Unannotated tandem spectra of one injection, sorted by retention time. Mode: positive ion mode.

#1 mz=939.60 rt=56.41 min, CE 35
Strong [> 50 %]: 659.37 683.39. Medium [15–50 %]: 684.40. Weak [≤ 15 %]: 497.40 521.41 660.42 777.58.

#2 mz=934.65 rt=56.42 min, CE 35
Strong [> 50 %]: 657.31 683.49. Medium [15–50 %]: 775.54 917.77. Weak [≤ 15 %]: 521.14 576.57 739.22 811.59 869.43 918.59.

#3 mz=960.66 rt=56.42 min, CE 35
Strong [> 50 %]: 601.58 619.62. Medium [15–50 %]: 591.58 680.61 763.66 860.99 879.81 942.59. Weak [≤ 15 %]: 639.72 870.76.

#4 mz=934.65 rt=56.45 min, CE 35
Strong [> 50 %]: 313.27 576.20. Medium [15–50 %]: 337.23 369.40 383.72 593.23 656.50 775.90 853.50 885.87.

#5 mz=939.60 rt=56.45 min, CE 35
Strong [> 50 %]: 659.40 683.41. Weak [≤ 15 %]: 497.30 521.40 660.40 684.40 777.58.

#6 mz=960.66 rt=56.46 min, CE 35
Strong [> 50 %]: 619.50. Medium [15–50 %]: 337.17 339.39 601.59 618.72 659.39 899.64 960.68. Weak [≤ 15 %]: 705.07 706.02.

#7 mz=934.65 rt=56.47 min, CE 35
Strong [> 50 %]: 657.54 683.39. Weak [≤ 15 %]: 315.48 337.71 521.43 577.50 775.83 830.01 869.67 918.55.

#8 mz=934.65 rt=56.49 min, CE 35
Strong [> 50 %]: 337.06 576.49 593.46 594.23. Medium [15–50 %]: 295.48 313.20 314.13 425.37 689.48 898.89.

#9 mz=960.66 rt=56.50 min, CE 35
Strong [> 50 %]: 601.54 619.51. Medium [15–50 %]: 705.31 941.62. Weak [≤ 15 %]: 339.19 381.53 661.53 893.55 901.77 911.47.

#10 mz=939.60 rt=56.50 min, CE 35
Strong [> 50 %]: 659.43 683.42. Medium [15–50 %]: 684.44. Weak [≤ 15 %]: 497.34 521.37 658.74 660.45 685.44 777.60.

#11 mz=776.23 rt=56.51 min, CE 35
Strong [> 50 %]: 281.15 429.03 502.83 740.54. Medium [15–50 %]: 341.08 355.09 370.99 388.76 444.87 739.83.

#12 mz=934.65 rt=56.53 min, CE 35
Strong [> 50 %]: 313.36 337.66 576.70 627.45 681.58 735.59 917.54. Medium [15–50 %]: 623.34 867.69 904.87.

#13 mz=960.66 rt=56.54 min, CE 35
Strong [> 50 %]: 601.44 619.57. Medium [15–50 %]: 337.47 705.44. Weak [≤ 15 %]: 339.20 573.68 671.73 829.79 941.91 943.14.

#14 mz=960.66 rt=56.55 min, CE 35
Strong [> 50 %]: 573.40 602.61 706.45. Medium [15–50 %]: 312.23 571.70 579.54 620.54 659.36 705.45 764.43.

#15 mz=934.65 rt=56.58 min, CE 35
Strong [> 50 %]: 313.52 314.34 575.50 576.43 594.45 657.41 681.48 917.27. Medium [15–50 %]: 623.60 716.47.

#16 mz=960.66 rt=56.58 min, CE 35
Strong [> 50 %]: 601.58 618.84 619.73. Medium [15–50 %]: 425.40 450.90 703.79 708.04 709.38 900.77. Weak [≤ 15 %]: 337.48.

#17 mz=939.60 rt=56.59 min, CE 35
Strong [> 50 %]: 659.35 683.36. Medium [15–50 %]: 684.42. Weak [≤ 15 %]: 497.31 521.30 660.46 685.46 777.57.

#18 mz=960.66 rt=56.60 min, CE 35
Strong [> 50 %]: 602.75 620.06 723.16 764.64. Medium [15–50 %]: 401.31 573.60 620.80 659.30 706.53 943.66.

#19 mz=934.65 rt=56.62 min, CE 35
Strong [> 50 %]: 313.36 575.58 623.26 677.38. Medium [15–50 %]: 477.50 576.50 735.46 845.90 867.29 890.05.

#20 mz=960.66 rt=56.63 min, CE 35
Strong [> 50 %]: 601.36 602.59 620.62 705.61. Medium [15–50 %]: 337.46 574.55 619.70 659.50 681.48 943.95.

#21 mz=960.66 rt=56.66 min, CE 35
Strong [> 50 %]: 601.61 619.37. Medium [15–50 %]: 337.27 339.42 745.24 900.76. Weak [≤ 15 %]: 367.24 591.46 705.37 893.36.

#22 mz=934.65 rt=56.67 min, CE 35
Strong [> 50 %]: 313.34 338.58 517.25 535.34 576.31 593.19 620.31 677.53 681.81 682.49.

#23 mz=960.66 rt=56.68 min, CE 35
Strong [> 50 %]: 602.57 619.92 705.45. Medium [15–50 %]: 573.75 585.36 659.46 681.27 764.54 782.11 915.28.

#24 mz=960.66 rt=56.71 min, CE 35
Strong [> 50 %]: 601.43 619.44. Medium [15–50 %]: 337.31. Weak [≤ 15 %]: 339.30 399.38 464.13 517.60 683.64 709.60 900.82.

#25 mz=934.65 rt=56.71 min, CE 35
Strong [> 50 %]: 576.55 623.48 681.48. Medium [15–50 %]: 313.24 423.05 466.31 575.45 821.51 857.89 885.65.

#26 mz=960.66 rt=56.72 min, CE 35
Strong [> 50 %]: 574.36 602.71 620.52. Medium [15–50 %]: 592.23 601.41 619.17 629.32 681.59 705.46 803.11.

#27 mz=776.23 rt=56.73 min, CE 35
Strong [> 50 %]: 281.11 428.91 503.01 740.43. Medium [15–50 %]: 267.07 341.05 355.10 371.06 444.90 739.76.

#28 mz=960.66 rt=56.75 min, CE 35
Strong [> 50 %]: 601.57 619.72. Medium [15–50 %]: 337.37 619.10 900.38. Weak [≤ 15 %]: 311.39 508.54 591.46 680.47 705.27.

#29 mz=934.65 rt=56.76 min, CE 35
Strong [> 50 %]: 681.25 735.75. Medium [15–50 %]: 337.56 575.83 576.65 623.48 656.28 677.15 749.51 889.09.

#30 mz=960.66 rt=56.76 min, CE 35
Strong [> 50 %]: 475.51 602.72 620.46. Medium [15–50 %]: 339.28 619.48 706.50 723.19 842.24 893.41 917.75.

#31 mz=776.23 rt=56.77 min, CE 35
Strong [> 50 %]: 281.15 371.00 428.94 502.82 740.61. Medium [15–50 %]: 341.11 355.07 444.89 739.87. Weak [≤ 15 %]: 757.41.

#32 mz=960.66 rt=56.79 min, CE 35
Strong [> 50 %]: 878.83. Medium [15–50 %]: 601.45 619.47 798.06 815.49 914.64 924.03. Weak [≤ 15 %]: 419.26 837.71 879.46.

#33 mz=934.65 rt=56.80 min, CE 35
Strong [> 50 %]: 893.78 897.32 898.85 917.09. Medium [15–50 %]: 804.90 871.60 880.14 889.27 899.49 902.92.

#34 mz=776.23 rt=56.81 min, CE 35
Strong [> 50 %]: 502.93 633.34 740.28 757.30 758.32. Medium [15–50 %]: 281.06 429.08 444.94 615.38 616.46.

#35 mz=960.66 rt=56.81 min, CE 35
Strong [> 50 %]: 880.34 915.28 925.20 942.99. Medium [15–50 %]: 619.45 797.26 873.68 879.19 916.12 940.02.

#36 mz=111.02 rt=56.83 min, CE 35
Strong [> 50 %]: 89.49 90.53. Medium [15–50 %]: 91.57 98.32 99.34. Weak [≤ 15 %]: 100.31.

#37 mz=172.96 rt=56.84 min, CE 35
Strong [> 50 %]: 131.94.

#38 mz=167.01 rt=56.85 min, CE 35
Strong [> 50 %]: 125.89. Weak [≤ 15 %]: 146.16 153.95.

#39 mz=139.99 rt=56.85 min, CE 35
Strong [> 50 %]: 98.93. Weak [≤ 15 %]: 96.00.

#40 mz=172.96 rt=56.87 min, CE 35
Strong [> 50 %]: 131.96. Weak [≤ 15 %]: 130.99 133.03.

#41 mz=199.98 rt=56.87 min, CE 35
Strong [> 50 %]: 158.96.

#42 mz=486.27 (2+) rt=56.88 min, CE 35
Strong [> 50 %]: 335.27 358.09. Medium [15–50 %]: 277.21 334.57 499.22 637.21. Weak [≤ 15 %]: 186.98 337.17 444.80 457.18.

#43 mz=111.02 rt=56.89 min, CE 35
Strong [> 50 %]: 90.31. Medium [15–50 %]: 99.24.

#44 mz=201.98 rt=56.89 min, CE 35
Strong [> 50 %]: 160.95. Weak [≤ 15 %]: 130.05 178.88.

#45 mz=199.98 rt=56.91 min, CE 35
Strong [> 50 %]: 159.01. Medium [15–50 %]: 158.04. Weak [≤ 15 %]: 159.94 176.81.

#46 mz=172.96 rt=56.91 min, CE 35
Strong [> 50 %]: 132.00.

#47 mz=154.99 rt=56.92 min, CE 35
Strong [> 50 %]: 113.97. Weak [≤ 15 %]: 96.99 110.91.

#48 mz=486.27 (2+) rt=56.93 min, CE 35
Strong [> 50 %]: 335.23. Medium [15–50 %]: 277.26 358.18 444.71 637.29. Weak [≤ 15 %]: 187.03 217.00 336.33 499.20 636.55.

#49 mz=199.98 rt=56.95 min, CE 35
Strong [> 50 %]: 158.98. Weak [≤ 15 %]: 158.02 159.99.

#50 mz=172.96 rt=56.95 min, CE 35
Strong [> 50 %]: 132.00.

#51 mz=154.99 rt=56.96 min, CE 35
Strong [> 50 %]: 113.93. Weak [≤ 15 %]: 97.00 110.91.

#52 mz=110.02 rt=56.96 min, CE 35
Strong [> 50 %]: 89.62. Medium [15–50 %]: 98.45.

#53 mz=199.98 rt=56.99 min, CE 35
Strong [> 50 %]: 158.96. Medium [15–50 %]: 158.01. Weak [≤ 15 %]: 159.96.

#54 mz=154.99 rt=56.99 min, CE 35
Strong [> 50 %]: 113.96. Weak [≤ 15 %]: 96.99 110.98.

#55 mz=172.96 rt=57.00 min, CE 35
Strong [> 50 %]: 131.95.

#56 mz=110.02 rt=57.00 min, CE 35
Strong [> 50 %]: 89.63. Medium [15–50 %]: 98.34.

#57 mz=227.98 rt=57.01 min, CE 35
Strong [> 50 %]: 186.91.

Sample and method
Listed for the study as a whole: Physcomitrium patens, blank sample
Instrument: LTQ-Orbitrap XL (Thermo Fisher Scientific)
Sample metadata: tissue: gametophore; strain: Gransden; treatment: 15N treatment; organism: Physcomitrium patens
Dataset: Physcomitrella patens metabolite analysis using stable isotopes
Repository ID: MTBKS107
